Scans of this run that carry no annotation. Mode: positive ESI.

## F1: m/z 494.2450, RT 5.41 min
**Intense [> 30 %]** 175.068 402.895 477.147

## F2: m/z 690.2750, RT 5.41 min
**Faint [≤ 5 %]** 251.086 352.126 417.152 417.170 423.176 424.189 441.194 458.203 458.219 468.191 487.195 672.276
**Moderate [5–30 %]** 270.096 423.160 441.177 442.179 486.197
**Intense [> 30 %]** 269.092

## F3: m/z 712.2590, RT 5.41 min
**Moderate [5–30 %]** 527.123 527.199
**Intense [> 30 %]** 526.193

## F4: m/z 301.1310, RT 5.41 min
**Moderate [5–30 %]** 131.047 139.050 151.005 166.030 197.116 201.053 202.097 212.123 219.053 219.110 261.164 265.039 272.063 273.097 283.182 284.157
**Intense [> 30 %]** 255.153 255.165

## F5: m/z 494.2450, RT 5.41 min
**Faint [≤ 5 %]** 493.758 494.320
**Intense [> 30 %]** 494.268

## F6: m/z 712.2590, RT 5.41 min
**Faint [≤ 5 %]** 526.193
**Intense [> 30 %]** 712.269

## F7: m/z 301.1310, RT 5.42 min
**Moderate [5–30 %]** 83.052 137.071 148.051 161.027 168.031 176.034 180.073 189.070 189.084 198.134 200.076 203.041 283.087
**Intense [> 30 %]** 219.106 219.116 255.154 255.164 265.048

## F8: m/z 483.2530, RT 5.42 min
**Moderate [5–30 %]** 87.046 114.091 122.068 133.093 221.137 224.071 233.131 257.174 321.393 367.125 378.263 439.280 448.223 464.257
**Intense [> 30 %]** 89.062 133.086 144.076 177.114

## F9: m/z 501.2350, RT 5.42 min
**Intense [> 30 %]** 86.099 196.137 216.050 229.173 307.035 351.186 372.300 403.094 418.204 472.244 472.265

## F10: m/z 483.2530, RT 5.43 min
**Moderate [5–30 %]** 89.066 114.095 122.059 131.075 133.078 134.094 144.020 144.085 177.108 177.118 177.126 231.019 245.127 376.759 448.275
**Intense [> 30 %]** 89.060 133.089 144.073

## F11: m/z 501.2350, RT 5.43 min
**Intense [> 30 %]** 125.093 215.064 265.127 414.197 444.341 450.235 472.249 472.269 472.753 473.263 483.189

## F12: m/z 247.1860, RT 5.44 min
**Faint [≤ 5 %]** 79.053 127.058 129.070 146.114 149.112 165.998 166.082 166.088 191.085 211.063 228.015
**Moderate [5–30 %]** 124.092 148.098 165.146 166.141 166.148
**Intense [> 30 %]** 83.061 165.137

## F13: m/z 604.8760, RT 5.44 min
**Intense [> 30 %]** 317.152 376.227 432.248 437.215 462.214 464.222 469.120 521.755 540.884

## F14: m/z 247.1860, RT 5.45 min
**Faint [≤ 5 %]** 83.088 84.066 121.008 127.037 148.046 148.095 166.089 166.132 167.083 175.047 212.074 214.081 225.100 231.100
**Moderate [5–30 %]** 124.090
**Intense [> 30 %]** 83.061 165.140

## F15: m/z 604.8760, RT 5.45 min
**Intense [> 30 %]** 527.171

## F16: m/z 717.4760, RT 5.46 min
**Intense [> 30 %]** 206.125 407.714 472.247 500.221 582.388 656.289 674.443

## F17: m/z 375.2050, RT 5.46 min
**Intense [> 30 %]** 123.099 170.096 175.066 189.054 195.086 211.035 224.126 231.170 247.191 259.144 265.240 270.171 305.137 328.051 334.155 335.149 339.075 341.240

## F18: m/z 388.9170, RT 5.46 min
**Moderate [5–30 %]** 128.076 155.132 174.129 199.196 207.121 213.194 224.112 244.116 259.162 295.076 317.190 326.272 326.282 331.190 332.173
**Intense [> 30 %]** 100.112 114.091 148.123

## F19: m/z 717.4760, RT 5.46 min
**Faint [≤ 5 %]** 147.073 213.102 257.169 417.072 515.409 530.664 543.126 596.264 599.174 676.432 679.706 682.052 682.235 696.702 699.314 700.285 707.327
**Intense [> 30 %]** 717.486

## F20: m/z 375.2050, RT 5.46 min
**Intense [> 30 %]** 109.983 114.091 115.057 150.136 162.093 176.111 177.134 204.141 237.076 255.043 268.132 298.022 317.026 322.117 329.125 334.162 375.203

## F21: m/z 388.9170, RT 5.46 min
**Moderate [5–30 %]** 100.115 196.160 210.158 219.168 228.157 272.104 289.203 306.118 326.280 371.275
**Intense [> 30 %]** 114.091 132.078 197.182 199.186 213.198 256.129 317.192 333.272

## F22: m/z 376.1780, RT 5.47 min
**Intense [> 30 %]** 100.121 118.923 162.060 180.093 195.108 201.175 213.156 215.082 235.104 263.148 276.160 277.190 287.090 295.003 295.164 330.208 340.264 358.102

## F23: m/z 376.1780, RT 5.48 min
**Intense [> 30 %]** 106.074 110.101 149.066 156.026 179.075 179.107 183.127 249.057 251.087 262.222 277.138 289.150 298.021 331.161 332.208 337.170 358.256 376.177

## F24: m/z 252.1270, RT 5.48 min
**Moderate [5–30 %]** 104.108 107.082 115.053 125.096 148.072 152.072 160.086 250.158
**Intense [> 30 %]** 81.070 95.054 119.082 145.089 155.018 166.054 195.109 206.975 222.127 234.123

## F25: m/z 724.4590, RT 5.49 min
**Faint [≤ 5 %]** 134.085 143.100 187.139 309.204 363.239 566.301
**Moderate [5–30 %]** 89.062 175.108 177.114 275.181 283.176 367.209 371.230 408.287 708.443 724.449
**Intense [> 30 %]** 133.088 707.443

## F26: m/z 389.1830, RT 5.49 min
**Moderate [5–30 %]** 229.050
**Intense [> 30 %]** 100.076 112.114 114.093 132.082 141.117 161.066 166.166 196.178 203.124 210.074 210.153 301.122 309.142 323.696 324.273 331.219 349.172

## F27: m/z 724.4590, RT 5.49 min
**Faint [≤ 5 %]** 175.047 187.140 689.422
**Moderate [5–30 %]** 89.062 113.107 133.084 133.091 221.139 338.229 363.243 547.082 649.244 676.773 708.434 708.454 715.855
**Intense [> 30 %]** 177.114 707.445

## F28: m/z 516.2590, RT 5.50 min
**Intense [> 30 %]** 516.282

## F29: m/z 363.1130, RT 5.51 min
**Moderate [5–30 %]** 169.083 171.006 173.143 177.149 185.118 199.007 201.093 235.104 247.025 251.095 276.150 280.201 308.204
**Intense [> 30 %]** 157.086 247.053 247.066 248.063 305.098

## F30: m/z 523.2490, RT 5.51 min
**Intense [> 30 %]** 115.093 197.169 207.064 207.078 208.073 271.103 300.271 311.078 337.119 353.187 395.710 427.053 434.773 437.049 457.230 494.259 494.269 494.777

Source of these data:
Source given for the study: cover crops
Preparation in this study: Root exudates analyzed by UPLC coupled to Xevo G2-XS Q-TOF mass spectrometer in fast DDA mode.
Material: root exudate
Dataset: CoverCrop RootExudates LCMS/MS DDA
Tags: cover crops
